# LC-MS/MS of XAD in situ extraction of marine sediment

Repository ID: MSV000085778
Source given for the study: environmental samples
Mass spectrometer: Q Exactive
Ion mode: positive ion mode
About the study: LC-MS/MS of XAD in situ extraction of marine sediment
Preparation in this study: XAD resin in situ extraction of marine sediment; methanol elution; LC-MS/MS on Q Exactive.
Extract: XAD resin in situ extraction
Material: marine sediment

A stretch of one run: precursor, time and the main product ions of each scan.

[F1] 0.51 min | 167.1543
| m/z | rel. int. |
|---|---|
| 84.960 | 100 |
| 102.971 | 27 |
| 120.981 | 16 |
| 125.986 | 3 |
| 143.997 | 6 |
| 144.033 | 2 |
| 152.058 | 3 |
| 167.154 | 37 |

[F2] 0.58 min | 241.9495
| m/z | rel. int. |
|---|---|
| 110.009 | 2 |
| 128.019 | 10 |
| 134.999 | 4 |
| 146.030 | 3 |
| 162.994 | 3 |
| 172.978 | 2 |
| 190.989 | 16 |
| 200.923 | 20 |
| 200.973 | 20 |
| 218.935 | 12 |
| 218.984 | 100 |
| 223.939 | 23 |
| 241.950 | 5 |

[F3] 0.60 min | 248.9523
| m/z | rel. int. |
|---|---|
| 86.993 | 3 |
| 88.991 | 2 |
| 100.025 | 5 |
| 102.022 | 3 |
| 105.004 | 5 |
| 107.001 | 3 |
| 110.009 | 8 |
| 112.006 | 4 |
| 128.019 | 40 |
| 129.020 | 3 |
| 130.017 | 22 |
| 146.030 | 3 |
| 182.957 | 4 |
| 184.909 | 3 |
| 184.954 | 2 |
| 201.924 | 4 |
| 202.920 | 100 |
| 219.935 | 2 |
| 220.931 | 59 |
| 225.936 | 81 |
| 238.942 | 2 |
| 243.947 | 12 |

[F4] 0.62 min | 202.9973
| m/z | rel. int. |
|---|---|
| 82.014 | 18 |
| 86.993 | 3 |
| 100.025 | 94 |
| 102.903 | 21 |
| 105.004 | 7 |
| 107.001 | 5 |
| 118.035 | 17 |
| 136.996 | 3 |
| 137.998 | 3 |
| 138.993 | 5 |
| 139.000 | 3 |
| 143.929 | 5 |
| 157.003 | 5 |
| 161.940 | 100 |
| 164.992 | 2 |
| 179.951 | 93 |
| 179.981 | 86 |
| 182.957 | 6 |
| 184.955 | 11 |
| 192.986 | 7 |
| 197.961 | 3 |
| 197.992 | 54 |

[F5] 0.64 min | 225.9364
| m/z | rel. int. |
|---|---|
| 86.993 | 5 |
| 100.025 | 6 |
| 102.022 | 4 |
| 105.004 | 8 |
| 107.001 | 5 |
| 110.009 | 7 |
| 112.006 | 4 |
| 128.019 | 48 |
| 130.017 | 25 |
| 136.996 | 3 |
| 146.030 | 4 |
| 161.940 | 14 |
| 179.950 | 12 |
| 182.957 | 6 |
| 184.955 | 5 |
| 192.986 | 13 |
| 202.920 | 100 |
| 202.970 | 9 |
| 211.953 | 5 |
| 220.931 | 72 |
| 220.981 | 36 |
| 225.936 | 42 |

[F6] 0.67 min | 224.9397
| m/z | rel. int. |
|---|---|
| 86.992 | 4 |
| 105.002 | 6 |
| 106.004 | 4 |
| 111.010 | 3 |
| 128.019 | 21 |
| 129.020 | 26 |
| 130.017 | 5 |
| 136.000 | 4 |
| 163.994 | 3 |
| 182.957 | 10 |
| 183.958 | 4 |
| 191.990 | 17 |
| 192.941 | 5 |
| 200.923 | 8 |
| 201.924 | 73 |
| 201.974 | 10 |
| 210.952 | 100 |
| 218.934 | 6 |
| 218.983 | 4 |
| 219.935 | 52 |
| 219.984 | 44 |
| 224.940 | 33 |

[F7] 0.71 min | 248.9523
| m/z | rel. int. |
|---|---|
| 86.993 | 4 |
| 96.922 | 3 |
| 100.025 | 5 |
| 105.004 | 5 |
| 107.001 | 3 |
| 110.009 | 8 |
| 112.007 | 3 |
| 128.019 | 42 |
| 129.021 | 3 |
| 130.017 | 23 |
| 146.030 | 4 |
| 182.957 | 4 |
| 184.909 | 4 |
| 201.924 | 4 |
| 202.920 | 100 |
| 210.953 | 4 |
| 211.953 | 18 |
| 220.931 | 67 |
| 225.936 | 98 |
| 234.969 | 3 |
| 238.942 | 3 |
| 243.947 | 17 |

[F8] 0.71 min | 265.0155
| m/z | rel. int. |
|---|---|
| 84.960 | 9 |
| 117.991 | 7 |
| 128.019 | 17 |
| 136.001 | 5 |
| 146.030 | 21 |
| 148.028 | 4 |
| 190.989 | 10 |
| 200.923 | 28 |
| 200.973 | 21 |
| 205.924 | 5 |
| 210.929 | 9 |
| 218.898 | 21 |
| 218.934 | 14 |
| 218.984 | 100 |
| 223.939 | 36 |
| 223.986 | 4 |
| 228.940 | 13 |
| 229.924 | 20 |
| 236.909 | 10 |
| 241.950 | 19 |
| 242.000 | 6 |
| 247.132 | 4 |

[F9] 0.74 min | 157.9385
| m/z | rel. int. |
|---|---|
| 84.960 | 100 |
| 95.050 | 5 |
| 95.087 | 3 |
| 97.008 | 9 |
| 98.060 | 4 |
| 98.097 | 3 |
| 102.022 | 4 |
| 102.091 | 4 |
| 102.971 | 24 |
| 106.992 | 18 |
| 111.969 | 16 |
| 112.076 | 8 |
| 113.060 | 5 |
| 116.071 | 4 |
| 116.962 | 3 |
| 116.986 | 5 |
| 117.991 | 7 |
| 120.981 | 14 |
| 125.003 | 26 |
| 126.981 | 4 |
| 129.979 | 4 |
| 130.017 | 9 |

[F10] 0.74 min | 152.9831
| m/z | rel. int. |
|---|---|
| 84.012 | 10 |
| 88.991 | 11 |
| 93.070 | 2 |
| 101.025 | 2 |
| 102.022 | 56 |
| 107.001 | 29 |
| 107.086 | 3 |
| 111.044 | 3 |
| 111.081 | 2 |
| 112.007 | 12 |
| 120.033 | 9 |
| 125.011 | 3 |
| 129.020 | 2 |
| 130.017 | 100 |
| 135.081 | 2 |
| 148.027 | 9 |

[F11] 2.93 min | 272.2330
| m/z | rel. int. |
|---|---|
| 100.112 | 49 |
| 209.165 | 26 |
| 227.175 | 100 |

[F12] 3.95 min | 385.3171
| m/z | rel. int. |
|---|---|
| 100.113 | 14 |
| 114.092 | 4 |
| 196.170 | 5 |
| 209.165 | 5 |
| 210.149 | 3 |
| 213.196 | 16 |
| 223.144 | 2 |
| 226.191 | 4 |
| 322.249 | 51 |
| 340.259 | 100 |
